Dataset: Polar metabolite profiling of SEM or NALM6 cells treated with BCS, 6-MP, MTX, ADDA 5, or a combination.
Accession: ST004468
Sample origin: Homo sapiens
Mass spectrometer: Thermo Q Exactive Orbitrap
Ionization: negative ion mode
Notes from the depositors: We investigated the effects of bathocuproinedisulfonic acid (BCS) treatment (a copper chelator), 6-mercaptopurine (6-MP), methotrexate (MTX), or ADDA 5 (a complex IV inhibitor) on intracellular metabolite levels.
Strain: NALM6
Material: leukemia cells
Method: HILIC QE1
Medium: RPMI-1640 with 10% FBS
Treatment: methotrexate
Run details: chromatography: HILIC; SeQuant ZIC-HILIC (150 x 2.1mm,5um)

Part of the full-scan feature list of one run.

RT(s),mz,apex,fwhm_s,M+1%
415,163.016,1.1e6,6,-
415,85.004,1.0e6,39,-
415,161.026,5.4e5,10,-
415,243.016,5.2e5,3,-
416,75.009,6.3e6,14,-
416,101.025,5.2e6,14,-
416,100.041,8.5e5,14,-
416,130.023,7.4e5,13,-
416,112.988,6.3e5,10,-
416,116.983,6.2e5,6,-
418,341.975,6.5e6,5,-
418,327.058,3.8e6,6,17
418,250.985,2.9e6,3,-
418,343.971,6.9e5,4,-
423,123.999,5.8e6,13,-
423,106.996,3.5e6,13,-
423,115.004,3.4e6,14,-
423,263.059,2.9e6,3,8
423,336.063,2.8e6,4,-
423,135.025,2.5e6,6,-
423,155.993,1.8e6,13,-
423,138.002,1.8e6,11,-
423,277.057,1.4e6,5,-
423,106.041,1.2e6,6,-
423,291.054,1.2e6,3,-
423,382.966,1.1e6,5,23
423,198.986,1.1e6,13,-
423,229.959,9.9e5,5,-
423,684.958,9.0e5,4,39
423,277.038,7.9e5,4,4
423,426.938,7.3e5,9,31
423,123.015,6.8e5,6,-
423,171.030,6.8e5,11,-
423,262.063,6.5e5,4,-
423,356.111,5.9e5,6,-
423,124.988,5.7e5,5,-
423,195.051,5.6e5,6,-
423,336.021,5.6e5,5,-
423,259.057,5.0e5,8,-
423,215.068,5.0e5,8,-
423,437.075,4.9e5,8,-
423,563.950,4.7e5,5,-
423,276.073,4.4e5,5,-
424,87.009,7.1e6,10,-
424,249.062,4.8e6,8,-
424,250.985,4.6e6,5,11
424,128.035,4.5e6,34,-
424,111.009,3.6e6,8,-
424,202.036,2.7e6,8,-
424,135.035,2.6e6,6,-
424,350.976,2.3e6,5,-
424,229.977,2.2e6,4,-
424,348.058,2.2e6,7,15
424,88.988,2.2e6,22,-
424,181.992,2.1e6,6,-
424,364.991,2.1e6,5,-
424,174.041,2.1e6,10,-
424,71.014,2.1e6,19,-
424,229.987,2.0e6,4,-
424,175.025,2.0e6,11,-
424,135.035,1.9e6,6,-
424,167.005,1.9e6,6,-
424,327.057,1.8e6,3,-
424,163.051,1.8e6,11,-
424,209.030,1.7e6,6,-
424,206.031,1.6e6,6,-
424,255.233,1.5e6,9,-
424,85.030,1.5e6,6,-
424,83.025,1.5e6,6,-
424,118.015,1.4e6,8,-
424,142.981,1.2e6,8,-
424,261.967,1.2e6,8,-
424,247.046,1.1e6,8,-
424,231.051,1.1e6,5,-
424,410.961,1.1e6,8,24
424,275.003,1.1e6,8,23
424,355.052,1.0e6,5,-
424,230.067,1.0e6,8,12
424,262.057,9.8e5,6,-
424,302.052,9.4e5,8,-
424,365.054,9.3e5,5,-
424,166.015,9.3e5,27,-
424,202.055,9.2e5,6,-
424,380.987,8.6e5,4,-
424,277.944,8.5e5,3,-
424,157.012,8.5e5,6,-
424,200.998,8.4e5,10,-
424,292.068,7.9e5,8,-
424,151.051,7.7e5,10,-
424,293.176,7.5e5,8,30
424,98.025,7.3e5,22,-
424,152.036,7.3e5,14,-
424,275.980,7.2e5,5,-
424,189.052,7.1e5,6,-
424,664.119,7.0e5,6,28
424,167.045,6.7e5,8,-
424,119.035,6.5e5,8,-
424,156.030,6.5e5,11,-
424,114.020,6.4e5,10,-
424,275.041,6.3e5,8,-
424,140.036,6.3e5,13,-
424,201.982,6.2e5,13,-
424,311.063,6.0e5,5,-
424,263.041,6.0e5,8,-
424,277.962,5.9e5,4,-
424,259.046,5.8e5,8,-
424,121.041,5.8e5,10,-
424,125.025,5.6e5,11,-
424,340.967,5.5e5,5,-
424,189.041,5.4e5,10,-
424,113.025,5.1e5,11,-
424,323.026,5.1e5,4,-
424,160.025,5.1e5,11,-
424,135.037,5.1e5,8,-
424,135.041,4.9e5,5,-
424,163.076,4.9e5,13,-
424,170.046,4.8e5,14,-
424,322.047,4.8e5,8,-
424,123.056,4.7e5,10,-
424,139.015,4.6e5,6,-
424,347.063,4.6e5,6,-
424,201.041,4.6e5,11,-
424,299.035,4.6e5,6,-
426,343.052,6.9e5,5,-
426,189.021,6.0e5,8,-
426,114.986,5.8e5,8,-
426,217.977,4.6e5,10,-
426,233.031,4.4e5,6,-
428,303.035,8.9e5,6,-
428,276.988,7.1e5,3,-
429,145.061,5.2e5,8,-
431,289.038,2.2e6,3,10
431,160.991,1.9e6,10,-
431,323.043,1.7e6,4,10
431,305.033,9.6e5,6,3
431,331.029,8.7e5,4,-
431,353.054,7.4e5,6,5
433,291.036,6.8e6,4,12
433,309.047,3.9e6,4,-
433,281.052,2.2e6,4,11
433,102.020,8.9e5,6,-
437,307.048,6.9e6,4,-
437,363.038,6.5e6,3,-
437,145.008,5.0e6,6,-
437,320.063,3.2e6,3,-
437,345.028,2.6e6,6,-
437,351.038,2.6e6,4,-
437,357.058,2.4e6,3,10
437,175.025,2.1e6,5,-
437,317.033,1.8e6,3,-
437,362.042,1.7e6,3,-
437,379.034,1.6e6,4,21
437,364.991,1.4e6,5,-
437,333.028,1.4e6,3,13
437,201.052,1.3e6,5,-
437,229.977,1.2e6,5,7
437,313.018,1.2e6,3,26
437,155.993,1.1e6,5,-
437,202.973,1.0e6,5,-
437,381.049,8.4e5,4,-
437,138.986,7.8e5,5,-
437,288.042,7.5e5,3,-
437,222.992,7.1e5,5,-
437,154.981,6.3e5,5,-
437,249.026,5.9e5,4,-
437,451.054,5.2e5,3,-
437,260.993,5.2e5,4,-
437,275.041,4.7e5,3,-
437,137.036,4.6e5,16,-
437,367.988,4.6e5,3,-
439,245.972,6.8e6,5,-
439,226.997,1.4e6,5,-
444,363.038,7.2e6,3,11
444,365.993,5.8e6,3,-
444,351.038,5.0e6,3,14
444,320.063,4.9e6,8,-
444,190.036,4.5e6,11,-
444,341.975,4.5e6,3,16
444,261.967,4.2e6,4,7
444,158.994,4.1e6,10,-
444,345.028,3.8e6,8,12
444,305.016,3.5e6,3,11
444,307.048,3.2e6,3,-
444,229.977,3.2e6,3,-
444,379.033,2.9e6,8,-
444,410.961,2.8e6,4,15
444,309.047,2.4e6,3,-
444,641.945,2.4e6,3,-
444,277.962,2.4e6,4,-
444,299.022,2.3e6,4,3
444,106.996,2.3e6,8,-
444,364.991,2.2e6,3,-
444,249.062,2.1e6,8,17
444,277.944,2.0e6,4,-
444,334.047,2.0e6,3,-
444,426.938,2.0e6,4,-
444,228.994,2.0e6,3,-
444,202.973,1.9e6,8,-
444,366.971,1.8e6,3,-
444,362.042,1.7e6,3,-
444,335.017,1.6e6,3,-
444,350.042,1.6e6,4,-
444,202.036,1.5e6,10,-
444,323.043,1.5e6,3,-
444,316.068,1.5e6,8,15
444,350.976,1.4e6,3,13
444,317.033,1.4e6,3,15
444,233.972,1.3e6,4,-
444,338.045,1.2e6,3,32
444,206.031,1.2e6,10,-
444,185.987,1.1e6,10,-
444,273.073,1.1e6,3,-
444,361.023,1.1e6,9,-
444,289.038,1.1e6,3,-
444,357.058,1.0e6,3,-
444,344.032,1.0e6,8,-
444,375.999,1.0e6,3,-
444,162.041,9.2e5,10,-
444,235.046,9.2e5,8,-
444,249.026,8.7e5,8,-
444,593.960,8.5e5,3,-
444,281.052,8.3e5,3,-
444,146.011,8.1e5,5,-
444,381.049,8.1e5,4,-
444,146.023,7.9e5,3,-
444,261.062,7.7e5,9,-
444,273.026,7.7e5,4,-
444,230.067,7.7e5,8,-
444,409.044,7.7e5,4,5
444,625.950,7.6e5,3,-
444,426.955,7.5e5,3,-
444,174.041,7.4e5,8,-
444,261.949,7.2e5,5,-
444,315.017,7.0e5,4,-
444,276.988,6.8e5,4,-
444,306.052,6.6e5,3,-
444,110.991,6.4e5,23,-
444,292.068,6.4e5,5,-
444,275.042,6.3e5,4,-
444,367.033,6.1e5,4,-
444,451.054,6.0e5,5,-
444,172.025,6.0e5,11,-
444,232.047,6.0e5,4,-
444,380.986,5.9e5,4,-
444,139.999,5.9e5,24,-
444,276.073,5.4e5,3,-
444,193.008,5.3e5,10,-
444,241.047,5.2e5,4,-
444,271.877,5.2e5,4,-
444,118.015,5.1e5,11,-
444,349.023,5.1e5,4,-
444,298.026,5.1e5,6,-
444,330.047,5.1e5,4,-
444,178.992,5.0e5,5,-
444,293.052,5.0e5,4,-
444,302.052,4.7e5,8,-
444,153.019,4.6e5,8,-
444,356.040,4.6e5,3,-
444,146.022,4.5e5,6,-
444,244.988,4.4e5,4,-
444,467.053,4.3e5,4,-
445,124.988,1.1e6,10,-
447,160.991,7.3e6,10,-
447,145.024,2.6e6,8,-
447,247.046,1.3e6,8,7
447,141.020,7.6e5,10,-
447,130.981,5.3e5,6,-
447,245.031,4.9e5,4,-
448,390.037,1.7e6,7,-
448,273.026,6.3e5,5,-
449,214.997,6.6e6,8,-
449,99.009,6.4e6,11,6
449,226.997,5.5e6,6,-
449,175.025,4.1e6,10,-
449,195.811,4.1e6,8,-
449,216.994,2.5e6,10,-
449,383.048,2.4e6,6,-
449,162.839,2.2e6,6,-
449,160.842,2.1e6,6,-
449,196.986,1.8e6,8,-
449,201.982,1.8e6,8,-
449,112.988,1.8e6,8,-
449,231.063,1.7e6,5,-
449,198.004,1.5e6,10,-
449,85.030,1.4e6,10,-
449,184.025,1.4e6,11,-
449,209.031,1.3e6,8,-
449,140.983,1.3e6,11,-
449,283.988,1.2e6,8,-
449,116.983,1.2e6,8,-
449,233.972,1.1e6,5,-
449,269.880,1.1e6,4,-
449,222.992,9.7e5,7,-
449,92.928,9.5e5,6,-
449,378.037,9.2e5,5,-
449,83.014,8.5e5,11,-
449,179.020,7.8e5,8,-
449,125.024,7.7e5,8,-
449,139.985,7.4e5,6,-
449,160.025,6.8e5,10,-
449,132.868,6.6e5,6,-
449,396.972,6.5e5,4,-
449,224.971,6.5e5,6,-
449,134.046,6.5e5,6,-
449,281.052,6.4e5,3,-
449,289.021,6.0e5,3,-
449,402.118,6.0e5,5,5
449,262.057,5.6e5,5,-
449,321.066,5.4e5,5,-
449,198.983,4.8e5,8,-
449,231.993,4.6e5,5,-
449,352.053,4.5e5,4,-
449,367.007,4.3e5,5,-
450,178.975,1.2e6,18,-
450,226.013,8.2e5,11,-
454,152.996,1.4e6,18,-
454,154.993,4.6e5,10,-
455,208.986,3.6e6,18,-
455,183.007,3.3e6,19,-
455,118.051,1.6e6,8,-
455,185.004,1.1e6,13,-
457,96.970,6.3e6,5,-
457,311.063,6.0e6,4,15
457,226.997,5.9e6,5,6
457,242.080,4.6e6,5,-
457,231.063,4.3e6,5,10
457,292.073,3.8e6,4,6
457,306.986,3.7e6,4,-
457,215.056,2.0e6,5,-
457,233.067,1.8e6,3,8
457,323.063,1.2e6,4,16
457,226.013,1.1e6,4,-
457,142.015,1.0e6,6,-
457,231.051,8.8e5,6,-
457,277.057,8.8e5,3,13
457,307.031,8.7e5,4,-
457,319.048,8.5e5,5,8
457,123.062,7.4e5,6,-
457,305.052,7.1e5,5,31
457,309.047,6.9e5,5,-
457,275.041,6.4e5,4,-
457,371.047,6.0e5,4,-
457,286.003,5.9e5,5,4
457,273.073,5.9e5,4,-
457,484.020,5.7e5,8,-
457,357.068,5.4e5,4,-
457,214.985,5.1e5,31,-
457,439.149,4.9e5,4,34
457,325.042,4.8e5,4,-
457,249.026,4.8e5,4,-
457,222.999,4.6e5,4,-
457,235.046,4.4e5,6,-
458,422.144,5.7e5,13,-
462,245.972,1.3e6,3,6
463,96.970,6.4e6,11,-
463,98.967,2.6e6,10,-
463,311.063,2.5e6,4,-
463,233.067,1.0e6,9,-
463,307.031,5.4e5,4,-
463,357.068,4.7e5,3,-
463,280.973,4.3e5,11,-
465,338.079,5.2e6,13,-
465,242.080,3.2e6,5,11
465,364.058,2.3e6,6,-
465,130.051,1.2e6,18,-
465,247.046,1.0e6,11,-
465,222.999,6.5e5,10,-
465,352.058,5.1e5,9,-
465,172.025,5.0e5,24,-
465,230.067,4.4e5,16,-
466,306.986,7.1e6,10,-
466,265.057,5.4e6,10,9
466,353.054,2.2e6,6,11
466,125.025,2.0e6,11,-
466,337.059,1.8e6,10,14
466,141.031,1.8e6,8,-
466,331.073,1.6e6,16,-
466,123.999,1.6e6,16,-
466,197.808,1.5e6,8,-
466,335.044,1.4e6,6,14
466,335.017,1.4e6,16,19
466,309.064,1.2e6,6,4
466,215.056,1.2e6,13,-
466,439.091,1.2e6,8,18
466,133.041,1.1e6,10,-
466,195.811,1.1e6,8,-
466,291.073,1.1e6,15,-
466,139.985,1.0e6,10,-
466,562.954,1.0e6,5,-
466,155.035,1.0e6,11,-
466,383.065,9.9e5,11,17
466,382.966,9.5e5,6,-
466,276.073,8.3e5,15,-
466,171.007,8.3e5,13,-
466,141.020,8.0e5,24,-
466,191.037,7.8e5,10,-
466,155.993,7.5e5,18,-
466,506.982,7.0e5,13,20
466,199.805,6.7e5,8,-
466,277.057,6.7e5,17,-
